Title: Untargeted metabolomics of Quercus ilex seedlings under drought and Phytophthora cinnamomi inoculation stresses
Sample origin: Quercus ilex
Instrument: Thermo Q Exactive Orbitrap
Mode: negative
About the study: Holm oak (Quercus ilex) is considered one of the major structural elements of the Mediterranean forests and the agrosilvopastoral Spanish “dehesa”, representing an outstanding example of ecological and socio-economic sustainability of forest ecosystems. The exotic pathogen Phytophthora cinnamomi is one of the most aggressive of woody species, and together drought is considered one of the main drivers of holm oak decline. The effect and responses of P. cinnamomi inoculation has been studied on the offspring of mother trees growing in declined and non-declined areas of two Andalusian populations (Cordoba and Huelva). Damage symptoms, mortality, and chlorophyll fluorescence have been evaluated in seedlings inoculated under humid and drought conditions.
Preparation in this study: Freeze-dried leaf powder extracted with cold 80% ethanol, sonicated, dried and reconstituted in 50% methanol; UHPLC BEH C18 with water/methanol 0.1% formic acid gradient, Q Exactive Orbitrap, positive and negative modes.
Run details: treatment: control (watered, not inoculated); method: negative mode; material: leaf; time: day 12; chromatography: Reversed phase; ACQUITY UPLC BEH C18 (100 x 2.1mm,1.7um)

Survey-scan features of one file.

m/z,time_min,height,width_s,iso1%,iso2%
128.9595,0.44,4.3e7,2,2,7
248.9604,0.44,3.4e7,2,5,2
264.9344,0.44,3.1e7,2,4,7
180.9730,0.44,3.0e7,2,3,-
332.9218,0.44,2.3e7,2,5,7
348.8956,0.44,1.8e7,1,-,-
316.9476,0.44,1.5e7,2,-,-
280.9082,0.44,1.4e7,2,-,-
416.8831,0.44,1.2e7,1,-,-
400.9090,0.44,1.2e7,2,-,-
196.9469,0.44,1.1e7,2,-,-
484.8706,0.44,1.0e7,1,8,-
225.0615,0.45,1.7e8,1,8,2
293.0490,0.45,2.2e7,1,-,-
102.9567,0.45,2.0e7,1,-,-
96.9695,0.45,1.3e7,1,-,-
96.9600,0.46,4.2e7,1,-,-
275.0539,0.46,1.9e7,2,9,30
132.0301,0.46,1.3e7,1,-,-
215.0327,0.47,2.4e9,2,7,33
199.0378,0.47,3.2e8,2,6,32
195.0509,0.47,2.3e8,2,7,1
361.0905,0.47,1.1e8,2,14,32
217.0475,0.47,2.0e7,2,9,40
167.0444,0.47,1.9e7,2,-,-
113.0243,0.47,1.4e7,1,-,-
165.0403,0.47,1.7e9,2,-,-
353.0894,0.47,2.1e8,1,12,2
377.0853,0.47,1.4e8,2,13,31
277.0327,0.47,8.6e7,2,7,2
245.0431,0.47,8.2e7,2,7,32
352.0929,0.47,5.8e7,1,-,-
207.0509,0.47,4.8e7,2,7,-
339.0734,0.47,3.9e7,1,-,-
193.0351,0.47,3.7e7,2,8,-
367.1048,0.47,3.2e7,1,14,-
345.1035,0.47,2.7e7,1,-,-
337.0944,0.47,1.9e7,1,-,-
423.0921,0.47,1.7e7,2,11,-
239.0771,0.47,1.7e7,2,-,-
338.0775,0.47,9.7e6,1,-,-
223.0457,0.48,1.8e8,2,7,2
237.0614,0.48,6.7e7,2,8,-
209.0302,0.48,5.1e7,2,7,-
89.0243,0.48,3.8e7,2,5,-
349.0904,0.48,3.0e7,1,-,-
439.0873,0.48,2.9e7,2,9,-
113.0243,0.48,2.7e7,4,-,-
242.0516,0.48,2.3e7,1,-,-
197.0220,0.48,1.8e7,2,-,-
119.0348,0.48,1.5e7,5,-,-
347.0747,0.48,1.5e7,1,-,-
143.0348,0.48,1.4e7,5,6,-
163.0611,0.48,1.4e7,7,-,-
277.0234,0.48,1.3e7,2,-,-
182.9966,0.48,1.2e7,2,-,-
387.1140,0.48,1.1e7,2,-,-
87.0085,0.48,1.1e7,2,-,-
323.0787,0.48,1.0e7,1,-,-
371.1192,0.49,2.7e8,2,16,3
267.0720,0.49,2.1e8,1,10,-
379.1048,0.49,1.4e8,1,16,-
135.0298,0.49,1.1e8,1,4,-
357.1035,0.49,5.1e7,2,14,-
168.9811,0.49,4.7e7,3,4,4
378.1085,0.49,3.6e7,1,-,-
262.0566,0.49,2.9e7,2,-,-
207.0145,0.49,2.5e7,2,-,-
101.0243,0.49,2.2e7,7,5,-
609.1880,0.49,2.0e7,1,-,-
129.0192,0.49,1.8e7,2,-,-
327.0930,0.49,1.5e7,2,9,-
535.1511,0.49,1.0e7,1,-,-
365.0891,0.49,9.2e7,2,12,-
533.1718,0.49,5.1e7,2,23,-
459.1354,0.49,4.4e7,1,17,4
401.1296,0.49,3.5e7,2,-,-
364.0929,0.49,2.3e7,2,-,-
221.0300,0.49,2.2e7,3,10,-
517.1768,0.49,2.1e7,1,21,-
439.0744,0.49,1.8e7,2,15,-
335.0787,0.49,1.2e7,2,20,-
191.0560,0.50,4.0e9,3,8,1
383.1194,0.50,1.8e9,2,16,3
391.1052,0.50,6.6e8,2,15,3
390.1087,0.50,1.8e8,2,-,-
275.0173,0.50,3.4e7,2,9,31
84.9511,0.50,1.1e7,4,-,-
152.9862,0.50,9.8e6,2,-,-
205.0351,0.50,7.3e7,2,7,2
481.0621,0.50,4.3e7,2,19,5
82.9541,0.50,3.5e7,3,-,-
337.0773,0.50,3.2e7,2,-,-
409.1153,0.50,1.3e7,3,20,13
489.1823,0.50,1.3e7,2,22,-
397.0981,0.50,1.0e7,2,14,-
209.0665,0.51,3.4e8,7,8,-
179.0560,0.51,2.2e8,5,6,1
149.0453,0.51,3.3e7,1,7,-
105.0192,0.51,1.6e7,3,-,-
